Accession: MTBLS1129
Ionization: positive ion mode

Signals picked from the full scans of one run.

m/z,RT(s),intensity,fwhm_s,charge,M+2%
250.093,41,6.8e3,5,1,-
229.976,41,5.9e3,4,-,-
198.025,41,4.6e3,4,-,-
239.050,41,3.7e3,3,-,-
241.156,42,9.4e3,4,-,-
279.096,42,5.3e3,3,-,-
227.066,43,6.6e3,4,-,-
218.980,43,4.8e3,9,-,-
347.025,43,3.8e3,5,-,-
422.027,44,3.5e3,9,1,-
255.945,44,4.5e3,7,-,-
141.959,45,2.8e4,77,-,-
203.034,45,5.0e3,7,-,-
112.007,45,3.9e3,69,-,-
182.985,45,3.8e3,13,-,-
184.003,45,3.4e3,6,-,-
236.073,46,1.5e4,7,-,-
118.123,46,4.7e3,13,-,-
257.979,47,3.4e3,5,-,-
218.977,47,4.2e3,3,-,-
236.070,47,1.4e4,1,-,-
402.012,48,4.6e3,10,-,-
206.048,48,7.1e3,5,-,-
218.980,48,4.5e3,5,-,-
364.065,48,1.2e4,9,-,-
180.541,48,3.8e3,7,-,-
249.052,48,3.7e3,3,-,-
291.987,49,4.1e3,7,-,-
135.030,49,3.6e3,14,-,-
113.035,49,2.7e4,5,-,-
171.534,49,2.0e4,6,2,-
346.019,49,7.8e3,6,-,-
380.996,49,6.5e3,6,-,-
181.026,49,6.0e3,4,-,-
210.019,49,5.8e3,6,1,-
386.046,49,3.8e3,9,-,-
203.008,50,1.2e4,4,-,-
264.051,50,8.3e3,3,-,-
347.038,50,7.1e3,5,-,-
323.544,50,3.7e3,5,-,-
405.057,50,3.5e3,3,2,-
162.529,50,1.4e4,6,2,-
313.052,50,1.2e4,6,1,20
291.992,50,4.0e3,3,-,-
192.008,50,6.9e3,6,-,-
196.987,50,5.3e3,6,-,-
412.980,50,4.0e3,6,-,-
283.024,51,9.2e3,6,-,-
464.095,51,7.1e3,3,1,-
204.062,51,8.6e3,4,-,-
121.064,51,7.1e3,4,1,-
118.066,51,8.2e3,4,-,-
317.998,51,7.1e3,4,-,-
220.026,51,4.3e3,10,-,-
91.054,52,2.8e4,4,1,-
401.100,52,5.5e3,3,-,-
349.987,52,3.5e3,5,-,-
230.187,53,3.5e3,5,-,-
236.073,53,1.5e4,6,-,-
247.051,54,9.3e3,2,-,-
272.960,54,7.0e3,4,-,-
240.975,54,6.4e3,4,-,-
202.038,54,4.8e3,3,-,-
205.996,54,4.0e3,4,-,-
322.076,54,3.8e3,6,-,-
173.030,55,1.0e4,4,1,-
247.048,55,9.1e3,3,-,-
331.000,55,5.1e3,3,-,-
344.058,55,4.0e3,5,-,-
204.980,55,3.9e3,3,-,-
132.102,55,1.9e4,3,-,-
86.097,55,1.7e4,3,-,-
216.053,55,1.6e4,4,-,-
279.092,56,6.5e3,28,-,-
236.070,57,1.6e4,7,-,-
298.043,57,6.5e3,26,-,-
139.988,58,5.0e3,27,-,-
118.123,58,4.2e3,4,-,-
241.153,58,3.4e3,3,-,-
176.038,58,2.2e4,4,1,-
257.979,58,4.3e3,4,-,-
200.077,60,6.1e3,4,-,-
360.183,60,4.0e3,4,1,-
232.029,60,3.8e3,3,-,-
292.083,60,3.5e3,4,-,-
385.128,60,1.6e4,6,1,14
301.143,60,1.3e4,3,-,-
347.149,60,1.2e4,3,1,-
319.155,60,1.1e4,3,-,-
432.239,60,1.1e4,3,1,-
470.186,60,8.0e3,3,1,-
399.110,60,7.5e3,3,1,-
233.046,60,7.1e3,3,-,-
300.006,60,6.3e3,4,-,-
275.090,60,5.6e3,3,-,-
364.139,60,5.0e3,3,-,-
234.065,60,8.2e3,4,-,-
233.043,60,6.8e3,3,-,-
268.020,60,4.5e3,4,-,-
318.020,60,3.5e3,4,-,-
170.066,61,8.1e3,6,2,-
88.954,61,2.4e4,2,-,-
141.001,61,1.8e4,2,-,-
198.942,61,1.5e4,2,-,-
77.039,61,1.4e4,2,-,-
318.880,61,1.1e4,2,-,-
88.022,61,1.0e4,2,-,-
91.055,61,9.7e3,1,-,-
231.910,61,8.2e3,2,-,-
280.100,61,7.0e3,2,-,-
368.846,61,6.4e3,2,-,-
220.023,63,3.7e3,4,-,-
165.047,64,6.4e3,53,-,-
241.156,64,3.5e3,4,-,-
159.968,64,9.6e3,76,-,-
236.999,64,3.4e3,5,-,-
126.990,64,3.4e3,22,-,-
272.936,65,3.6e3,2,-,-
189.007,66,6.5e3,3,-,-
271.154,67,6.5e3,6,2,-
291.098,67,6.5e3,6,1,-
271.151,68,6.5e3,4,2,-
126.993,68,3.4e3,5,-,-
311.124,69,4.1e3,5,1,-
130.967,70,1.3e4,78,-,-
236.070,70,2.2e4,8,-,-
485.197,71,6.4e3,6,1,-
231.910,71,4.0e3,5,-,-
218.974,72,3.8e3,2,-,-
126.990,72,3.6e3,5,-,-
218.977,73,4.1e3,19,-,-
298.043,73,7.0e3,14,-,-
290.086,75,2.3e4,5,1,-
255.945,75,7.5e3,24,-,-
236.995,75,3.4e3,2,-,-
272.936,76,4.2e3,3,-,-
348.070,76,8.7e3,6,-,-
231.910,78,4.2e3,3,-,-
158.028,79,2.3e4,78,-,-
126.994,79,3.8e3,4,-,-
279.092,79,5.9e3,25,-,-
185.023,79,5.5e3,25,-,-
257.975,80,5.4e3,3,-,-
220.023,80,5.2e3,31,-,-
111.010,80,3.6e3,77,-,-
218.974,80,3.9e3,7,-,-
255.945,81,7.9e3,4,-,-
185.113,81,4.6e3,2,-,-
236.070,81,2.4e4,16,-,-
257.979,81,5.7e3,16,-,-
232.927,83,5.6e3,29,-,-
184.002,83,4.7e3,35,-,-
272.933,83,4.5e3,15,-,-
272.936,83,4.4e3,5,-,-
239.969,84,3.5e3,6,-,-
309.043,87,6.4e3,9,-,-
322.054,87,9.0e3,8,-,-
308.046,87,8.8e3,9,-,-
284.099,88,2.7e4,6,-,-
368.053,88,5.4e3,6,-,-
154.021,88,5.4e3,6,2,-
354.042,88,4.4e3,7,-,-
574.161,88,2.3e4,5,1,5
229.152,88,5.8e3,7,1,-
388.042,88,4.6e3,7,-,-
205.021,88,4.0e3,6,1,-
220.999,88,2.6e4,6,-,-
559.392,88,8.6e3,3,-,-
135.030,88,8.2e3,6,-,-
193.003,88,6.8e3,6,-,-
412.078,88,6.6e3,6,1,-
370.029,88,5.2e3,6,-,-
337.062,88,4.1e3,6,-,-
638.111,88,3.5e3,4,1,-
621.120,88,3.4e3,4,1,-
371.051,89,1.2e4,6,1,-
269.086,89,7.0e3,6,1,-
237.989,89,5.1e3,6,-,-
119.036,89,9.9e3,6,-,-
159.027,89,1.3e4,9,-,-
429.068,89,6.3e3,7,-,-
362.891,91,2.7e4,2,-,-
88.953,91,2.3e4,2,-,-
198.940,91,1.4e4,2,-,-
77.039,91,1.3e4,2,-,-
285.104,91,1.3e4,3,-,-
318.879,91,1.0e4,2,-,-
163.028,91,1.0e4,2,-,-
88.023,91,8.3e3,1,-,-
151.035,91,7.4e3,53,-,-
100.112,91,6.7e3,2,-,-
280.096,91,6.4e3,2,-,-
368.846,91,5.1e3,2,-,-
467.026,91,4.9e3,1,-,-
428.004,91,3.8e3,2,-,-
218.974,92,3.9e3,7,-,-
182.985,92,3.7e3,59,-,-
241.976,92,3.5e3,6,-,-
185.023,92,5.7e3,12,-,-
129.979,92,3.4e3,10,-,-
236.999,93,3.5e3,3,-,-
231.907,93,4.5e3,17,-,-
110.008,94,2.5e4,76,-,-
236.073,94,2.4e4,3,-,-
236.070,94,2.4e4,7,-,-
272.933,95,4.6e3,11,-,-
185.116,95,5.0e3,2,-,-
236.999,96,3.4e3,4,-,-
215.092,98,6.8e3,135,-,-
272.936,98,4.4e3,2,-,-
218.977,98,3.9e3,11,-,-
257.975,99,5.6e3,3,1,-
239.969,99,3.6e3,4,-,-
235.049,100,3.5e3,6,-,-
185.559,101,3.5e3,51,-,-
239.966,102,3.5e3,5,1,-
162.008,102,4.1e3,52,-,-
236.073,103,2.2e4,5,-,-
289.927,103,3.6e3,51,-,-
160.987,103,1.3e4,53,-,-
290.944,103,7.8e3,51,-,-
220.023,103,6.4e3,6,-,-
79.018,104,6.5e3,52,-,-
128.019,104,1.9e4,77,-,-
257.979,104,6.9e3,22,-,-
118.123,104,8.3e3,49,-,-
203.034,104,8.1e3,50,-,-
187.055,104,5.7e3,51,-,-
273.955,106,1.2e4,52,-,-
334.026,106,4.8e3,3,-,-
112.050,106,4.4e3,2,-,-
134.118,106,1.0e4,8,1,-
293.074,106,6.0e3,4,-,-
231.910,106,3.8e3,2,-,-
309.167,107,1.5e4,3,2,-
328.141,107,1.2e4,3,2,-
202.014,107,3.8e3,21,-,-
429.243,107,4.3e3,3,1,-
300.162,107,4.2e3,3,2,-
239.966,107,3.5e3,4,-,-
272.936,108,4.3e3,2,-,-
362.088,108,3.7e3,2,-,-
334.521,109,5.8e3,2,-,-
279.096,109,5.2e3,6,-,-
304.640,109,3.9e3,3,-,-
412.254,109,1.0e4,3,1,-
285.667,109,8.8e3,3,2,-
272.933,109,4.2e3,5,-,-
206.631,109,3.4e3,3,2,-
385.224,109,4.7e3,2,2,-
231.910,109,3.8e3,4,-,-
126.990,109,3.7e3,17,-,-
302.176,109,3.6e3,3,-,-
570.322,109,3.5e3,3,1,-
167.013,110,1.0e4,24,-,-
185.023,110,7.3e3,18,-,-
262.163,110,3.4e3,3,-,-
192.064,110,4.7e3,3,-,-
218.977,110,4.1e3,3,-,-
202.013,110,4.0e3,5,-,-
603.260,111,9.0e3,2,1,-
184.003,111,5.9e3,20,-,-
351.164,111,3.7e3,3,-,-
299.646,112,5.5e3,2,-,-
280.674,112,1.7e4,2,2,-
334.520,112,1.5e4,2,-,-
668.028,112,1.3e4,2,-,-
271.670,112,9.9e3,3,-,-
560.340,112,9.1e3,3,1,-
263.354,112,6.5e3,2,3,-
397.014,112,6.0e3,2,2,-
330.057,112,5.6e3,3,-,-
652.059,112,5.5e3,2,-,-
383.011,112,5.5e3,2,-,-
374.008,112,4.4e3,3,-,-
653.112,112,2.5e4,2,1,-
136.062,112,1.6e4,2,-,-
338.048,112,9.5e3,2,2,-
278.071,112,9.4e3,2,-,-
388.011,112,8.1e3,2,2,-
327.563,112,6.5e3,2,-,-
250.148,112,5.7e3,3,2,-
413.204,112,5.6e3,3,-,-
691.058,112,5.5e3,2,-,-
582.321,112,5.4e3,2,1,-
396.507,112,3.7e3,2,-,-
269.358,112,3.4e3,2,-,-
518.055,113,8.9e3,2,-,-
324.059,113,5.8e3,2,-,-
420.081,113,4.4e3,2,-,-
574.015,113,3.4e3,2,-,-
153.041,113,2.8e4,2,1,-
307.065,113,1.4e4,2,1,-
335.057,113,1.1e4,2,2,-
556.004,113,1.1e4,2,1,-
363.036,113,6.9e3,2,2,-
405.009,113,5.1e3,2,2,-
396.007,113,4.1e3,3,-,-
378.210,113,3.6e3,2,3,-
236.999,113,3.5e3,7,-,-
310.176,113,1.5e4,6,1,-
707.049,113,6.4e3,2,1,-
490.573,113,4.6e3,2,2,-
462.005,113,4.5e3,2,-,-
263.068,114,2.6e4,3,-,-
498.557,114,1.4e4,2,2,-
493.292,114,6.6e3,2,2,-
517.526,114,5.4e3,3,-,-
506.551,114,4.9e3,2,2,-
716.393,114,3.7e3,2,-,-
486.284,114,9.9e3,2,2,-
254.161,114,7.8e3,2,-,-
279.092,114,7.8e3,2,-,-
487.040,114,6.2e3,3,-,-
504.281,114,4.3e3,2,2,-
369.112,114,2.4e4,2,1,-
91.054,114,1.8e4,3,1,-
119.073,114,1.6e4,2,-,-
131.049,114,1.2e4,2,-,-
93.070,114,1.0e4,3,-,-
346.527,114,9.6e3,2,-,-
188.068,114,9.0e3,3,1,-
692.043,114,8.5e3,2,1,-
204.033,114,8.0e3,3,-,-
120.870,114,6.6e3,2,-,-
487.576,114,6.2e3,3,2,-
355.530,114,5.6e3,3,-,-
497.274,114,5.2e3,2,2,-
572.133,114,5.2e3,1,-,-
117.059,114,5.0e3,2,-,-
453.064,114,5.0e3,2,-,-
251.045,114,4.9e3,3,-,-
468.067,114,4.5e3,4,2,-
102.046,114,2.1e4,2,-,-
267.029,114,1.1e4,3,-,-
77.039,114,8.3e3,3,-,-
302.001,114,7.8e3,3,-,-
333.989,114,7.7e3,3,-,-
234.059,114,7.3e3,3,1,-
247.128,114,6.8e3,2,-,-
672.363,114,6.1e3,2,1,-
245.058,114,5.8e3,3,-,-
210.051,114,4.1e3,3,-,-
388.502,114,4.0e3,2,-,-
391.092,114,4.0e3,2,-,-
621.333,114,3.8e3,2,-,-
518.790,115,3.6e3,3,-,-
491.586,115,1.0e4,2,2,-
550.118,115,8.5e3,2,-,-
439.598,115,8.0e3,2,-,-
294.536,115,5.3e3,2,-,-
499.581,115,3.7e3,3,-,-
589.140,115,1.9e4,2,1,-
510.558,115,5.7e3,2,2,-
458.572,115,4.6e3,2,-,-
306.052,116,1.3e4,2,-,-
573.142,116,1.2e4,2,-,-
462.102,116,9.3e3,2,-,-
414.272,116,8.7e3,3,1,-
314.048,116,7.8e3,2,-,-
476.039,116,5.7e3,2,-,-
315.054,116,3.8e3,2,-,-
287.076,116,3.7e3,2,-,-
244.165,116,2.1e4,2,-,-
336.069,116,1.5e4,2,1,-
357.249,116,1.4e4,3,1,-
479.292,116,1.2e4,2,2,-
490.283,116,1.0e4,1,2,-
207.640,116,9.8e3,2,2,-
343.233,116,5.8e3,2,-,-
480.073,116,5.3e3,4,-,-
499.048,116,4.6e3,3,-,-
465.273,116,3.9e3,2,-,-
367.151,116,2.6e4,3,1,-
472.284,116,2.3e4,2,2,-
179.130,116,6.9e3,2,2,-
483.275,117,2.7e4,2,2,-
236.073,117,6.6e3,25,-,-
494.263,117,5.9e3,2,2,-
308.687,117,4.8e3,2,-,-
309.190,117,4.5e3,2,-,-
285.172,117,8.6e3,2,-,-
459.601,117,7.0e3,1,2,-
401.212,117,4.3e3,2,-,-
478.573,117,3.9e3,2,-,-
285.667,117,3.5e3,3,-,-
239.969,117,3.4e3,3,-,-
262.083,117,4.1e3,2,-,-
641.357,117,3.9e3,3,-,-
240.102,118,1.7e4,2,1,-
398.178,118,5.0e3,2,-,-
751.382,118,4.3e3,2,1,-
412.700,118,3.5e3,2,2,-
342.166,118,1.2e4,2,-,-
264.095,118,6.6e3,3,-,-
335.515,118,4.3e3,3,3,-
526.182,118,4.1e3,2,-,-
447.550,118,3.9e3,2,-,-
176.067,118,3.7e3,2,-,-
574.128,118,1.8e4,2,1,-
